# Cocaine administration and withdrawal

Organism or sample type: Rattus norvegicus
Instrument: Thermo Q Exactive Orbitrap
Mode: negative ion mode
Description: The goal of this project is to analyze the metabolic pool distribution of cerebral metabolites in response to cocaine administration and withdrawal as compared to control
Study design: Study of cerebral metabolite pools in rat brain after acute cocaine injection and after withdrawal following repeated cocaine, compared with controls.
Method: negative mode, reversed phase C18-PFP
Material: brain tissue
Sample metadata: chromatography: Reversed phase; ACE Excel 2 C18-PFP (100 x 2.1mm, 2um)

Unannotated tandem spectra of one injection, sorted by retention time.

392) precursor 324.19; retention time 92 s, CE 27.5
small (≤ 8 %): 163.01
large (> 33 %): 162.07

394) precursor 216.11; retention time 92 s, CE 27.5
small (≤ 8 %): 137.03 / 197.11
medium (8–33 %): 79.85 / 80.80 / 216.04
large (> 33 %): 135.93

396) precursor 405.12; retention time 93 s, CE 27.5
small (≤ 8 %): 271.36 / 181.92 / 225.16 / 242.31 / 326.19 / 385.98 / 149.06 / 387.06 / 139.68 / 213.99
medium (8–33 %): 152.12 / 344.15 / 212.12 / 182.99 / 360.60 / 243.14 / 293.36 / 178.91 / 220.98
large (> 33 %): 361.95 / 289.98 / 272.07

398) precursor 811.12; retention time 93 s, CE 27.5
large (> 33 %): 405.08

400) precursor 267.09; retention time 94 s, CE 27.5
large (> 33 %): 134.99

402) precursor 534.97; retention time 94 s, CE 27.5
large (> 33 %): 267.22

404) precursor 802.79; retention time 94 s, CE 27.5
medium (8–33 %): 534.34
large (> 33 %): 534.95 / 267.01

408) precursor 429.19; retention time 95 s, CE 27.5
small (≤ 8 %): 136.00
large (> 33 %): 134.91

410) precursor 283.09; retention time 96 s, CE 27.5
small (≤ 8 %): 150.18 / 151.90 / 203.99
large (> 33 %): 150.97

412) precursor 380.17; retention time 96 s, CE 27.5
small (≤ 8 %): 263.18 / 363.22 / 145.99 / 290.17
medium (8–33 %): 362.08 / 309.17
large (> 33 %): 308.12

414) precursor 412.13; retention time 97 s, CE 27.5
small (≤ 8 %): 127.89 / 284.13
medium (8–33 %): 134.93
large (> 33 %): 283.01

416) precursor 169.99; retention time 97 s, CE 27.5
small (≤ 8 %): 170.06 / 108.02 / 58.00 / 99.87
medium (8–33 %): 67.00 / 141.90 / 125.38
large (> 33 %): 127.92 / 126.05

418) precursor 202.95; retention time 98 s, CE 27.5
small (≤ 8 %): 203.06 / 173.96 / 121.02 / 96.93 / 124.01
large (> 33 %): 172.88 / 122.92

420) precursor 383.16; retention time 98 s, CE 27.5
small (≤ 8 %): 222.16 / 302.09
large (> 33 %): 221.07

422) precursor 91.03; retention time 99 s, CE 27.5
small (≤ 8 %): 59.01 / 88.95
medium (8–33 %): 70.89
large (> 33 %): 90.95

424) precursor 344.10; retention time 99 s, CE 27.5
small (≤ 8 %): 302.16 / 233.91 / 325.93 / 285.00 / 258.07
medium (8–33 %): 282.19
large (> 33 %): 300.02 / 190.09

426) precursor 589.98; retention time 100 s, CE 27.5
small (≤ 8 %): 572.32 / 300.16
medium (8–33 %): 343.96
large (> 33 %): 506.91 / 244.91

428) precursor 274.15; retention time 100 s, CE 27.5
medium (8–33 %): 173.11
large (> 33 %): 230.04

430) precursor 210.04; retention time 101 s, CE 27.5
large (> 33 %): 191.95

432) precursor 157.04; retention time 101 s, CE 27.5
large (> 33 %): 114.97 / 157.05

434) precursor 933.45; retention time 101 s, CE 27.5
small (≤ 8 %): 743.42 / 897.37 / 898.42 / 761.35 / 744.42 / 841.40
large (> 33 %): 915.39 / 916.38

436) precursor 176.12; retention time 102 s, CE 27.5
small (≤ 8 %): 147.94 / 146.88 / 133.08 / 149.18
large (> 33 %): 175.98

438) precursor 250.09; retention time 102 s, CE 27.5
small (≤ 8 %): 180.99 / 136.92 / 169.13 / 232.96 / 178.12 / 231.13 / 207.15 / 235.06 / 220.15
medium (8–33 %): 177.09 / 170.07 / 231.99 / 126.07 / 206.09
large (> 33 %): 179.86 / 78.88

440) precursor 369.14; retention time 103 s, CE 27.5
small (≤ 8 %): 307.14 / 289.00 / 309.13 / 241.14 / 231.01 / 158.09 / 217.09 / 213.04 / 253.10
medium (8–33 %): 271.12 / 279.07 / 248.96 / 180.94 / 351.61 / 169.11 / 296.08 / 211.07
large (> 33 %): 352.22 / 199.14 / 202.07 / 243.09 / 261.05

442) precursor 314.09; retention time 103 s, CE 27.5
large (> 33 %): 270.03

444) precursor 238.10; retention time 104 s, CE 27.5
large (> 33 %): 194.00

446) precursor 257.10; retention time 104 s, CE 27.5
small (≤ 8 %): 239.04 / 195.34 / 212.07 / 201.07 / 141.93 / 74.03 / 130.16 / 184.09
medium (8–33 %): 238.08 / 196.19 / 213.99 / 167.01 / 124.11 / 194.08 / 99.93 / 139.14 / 137.10
large (> 33 %): 124.94 / 240.18

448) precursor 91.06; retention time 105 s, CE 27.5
small (≤ 8 %): 58.99 / 88.95
medium (8–33 %): 70.91
large (> 33 %): 90.87

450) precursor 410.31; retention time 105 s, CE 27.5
small (≤ 8 %): 394.17 / 349.21 / 291.10 / 229.08 / 375.19
medium (8–33 %): 392.09 / 272.91
large (> 33 %): 290.04 / 393.10

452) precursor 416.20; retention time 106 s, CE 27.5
small (≤ 8 %): 372.15 / 218.04 / 126.10 / 291.07 / 157.95 / 206.05 / 273.00 / 375.31 / 230.94
medium (8–33 %): 230.07 / 374.15 / 373.15 / 289.98 / 399.13 / 223.09 / 175.98
large (> 33 %): 124.92

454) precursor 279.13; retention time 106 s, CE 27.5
small (≤ 8 %): 261.02 / 234.95 / 143.98
large (> 33 %): 159.92

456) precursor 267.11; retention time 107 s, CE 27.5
small (≤ 8 %): 194.10 / 207.01 / 222.07 / 224.07
medium (8–33 %): 223.05 / 251.07
large (> 33 %): 249.98 / 205.94

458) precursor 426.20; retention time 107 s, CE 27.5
small (≤ 8 %): 135.96 / 283.04 / 347.29 / 291.15 / 176.01 / 164.96 / 385.31 / 159.05 / 383.50 / 129.00 / 231.05 / 408.09
medium (8–33 %): 230.02 / 158.05 / 384.23 / 218.08
large (> 33 %): 134.93 / 290.00

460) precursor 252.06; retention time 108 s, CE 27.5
small (≤ 8 %): 234.13
medium (8–33 %): 146.07 / 179.97 / 88.00 / 118.98 / 163.01 / 209.06
large (> 33 %): 208.00

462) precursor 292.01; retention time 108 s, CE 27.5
small (≤ 8 %): 274.06 / 161.03 / 101.02 / 172.11 / 214.13
medium (8–33 %): 130.05 / 232.05
large (> 33 %): 202.01 / 244.14

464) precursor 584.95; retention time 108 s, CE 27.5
small (≤ 8 %): 244.12
medium (8–33 %): 202.07
large (> 33 %): 292.07

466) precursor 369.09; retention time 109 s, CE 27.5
small (≤ 8 %): 325.03 / 211.05 / 169.10 / 296.25 / 217.15 / 350.95 / 231.10
medium (8–33 %): 243.10 / 261.07 / 341.12 / 271.12 / 279.17 / 248.97 / 181.02
large (> 33 %): 352.13 / 199.15 / 202.04

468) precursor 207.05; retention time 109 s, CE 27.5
large (> 33 %): 190.13

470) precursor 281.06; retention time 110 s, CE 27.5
small (≤ 8 %): 136.01 / 191.09 / 219.06 / 201.08
medium (8–33 %): 262.98 / 249.07
large (> 33 %): 134.96

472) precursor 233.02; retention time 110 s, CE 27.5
small (≤ 8 %): 154.09 / 80.92 / 96.84
large (> 33 %): 153.00

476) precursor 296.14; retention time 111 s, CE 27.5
small (≤ 8 %): 163.99 / 151.00 / 264.12 / 191.00 / 278.06
medium (8–33 %): 206.03 / 133.06
large (> 33 %): 149.96

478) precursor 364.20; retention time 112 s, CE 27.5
small (≤ 8 %): 217.16
medium (8–33 %): 278.15
large (> 33 %): 277.12

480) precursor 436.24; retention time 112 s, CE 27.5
small (≤ 8 %): 400.18 / 316.09 / 392.14 / 417.43 / 358.28 / 314.22 / 377.26 / 230.08 / 302.32
medium (8–33 %): 274.23 / 418.15 / 347.15 / 376.16
large (> 33 %): 346.12

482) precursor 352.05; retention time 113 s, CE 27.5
small (≤ 8 %): 334.06
large (> 33 %): 308.10

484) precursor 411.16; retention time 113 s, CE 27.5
small (≤ 8 %): 367.28
medium (8–33 %): 281.98
large (> 33 %): 127.93 / 134.04

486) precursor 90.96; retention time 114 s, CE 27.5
small (≤ 8 %): 88.92 / 58.96
medium (8–33 %): 70.96
large (> 33 %): 90.91

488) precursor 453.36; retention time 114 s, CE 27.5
small (≤ 8 %): 221.11 / 232.08 / 343.21 / 187.03 / 434.07 / 213.06
medium (8–33 %): 337.14 / 435.07
large (> 33 %): 231.11

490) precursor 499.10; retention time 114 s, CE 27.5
small (≤ 8 %): 210.21 / 179.10 / 481.16
medium (8–33 %): 254.05 / 226.02
large (> 33 %): 272.06

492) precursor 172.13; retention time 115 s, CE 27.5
medium (8–33 %): 172.05
large (> 33 %): 154.10

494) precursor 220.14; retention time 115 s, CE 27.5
small (≤ 8 %): 173.03 / 147.98 / 129.04 / 174.16 / 177.03
medium (8–33 %): 127.96 / 176.11 / 175.07
large (> 33 %): 172.12

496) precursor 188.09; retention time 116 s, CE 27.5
small (≤ 8 %): 126.02 / 170.08 / 73.98
medium (8–33 %): 115.97 / 143.29 / 188.13 / 100.01
large (> 33 %): 144.03

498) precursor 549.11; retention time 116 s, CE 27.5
small (≤ 8 %): 490.23 / 237.99 / 309.00 / 388.01 / 505.11 / 284.13 / 446.21 / 504.06 / 340.11 / 328.14
medium (8–33 %): 189.99 / 196.15 / 310.19 / 192.14 / 343.19 / 353.14
large (> 33 %): 387.06 / 358.15 / 352.07 / 354.16

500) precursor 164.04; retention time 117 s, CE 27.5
large (> 33 %): 147.03 / 164.00

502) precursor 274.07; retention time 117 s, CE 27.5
medium (8–33 %): 191.99 / 195.10
large (> 33 %): 194.08

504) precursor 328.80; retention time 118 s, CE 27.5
small (≤ 8 %): 284.22
large (> 33 %): 164.00

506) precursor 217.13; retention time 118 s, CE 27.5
small (≤ 8 %): 79.88 / 96.94
medium (8–33 %): 80.97 / 217.00 / 137.92
large (> 33 %): 137.01

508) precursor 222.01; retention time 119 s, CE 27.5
large (> 33 %): 178.14

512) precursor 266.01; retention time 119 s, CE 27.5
small (≤ 8 %): 222.13
large (> 33 %): 133.97

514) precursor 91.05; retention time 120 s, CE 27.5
small (≤ 8 %): 58.94 / 89.01
medium (8–33 %): 71.00
large (> 33 %): 91.01

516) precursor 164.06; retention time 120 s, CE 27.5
small (≤ 8 %): 148.07 / 149.04 / 120.93 / 71.80
medium (8–33 %): 164.01 / 137.06
large (> 33 %): 147.03

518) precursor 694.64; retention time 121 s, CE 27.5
small (≤ 8 %): 573.96 / 677.35 / 686.54 / 671.53 / 499.12 / 672.65 / 679.53 / 562.03
medium (8–33 %): 663.54 / 676.61 / 670.59 / 664.44 / 561.10
large (> 33 %): 685.47 / 583.49 / 582.80

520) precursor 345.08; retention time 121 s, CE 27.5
medium (8–33 %): 263.11 / 266.18
large (> 33 %): 265.11

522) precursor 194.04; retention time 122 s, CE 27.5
small (≤ 8 %): 150.02 / 164.10 / 105.07 / 138.95 / 164.99 / 176.65 / 151.07 / 179.89 / 106.01 / 174.94
medium (8–33 %): 120.91 / 166.04
large (> 33 %): 148.88 / 194.03 / 179.05
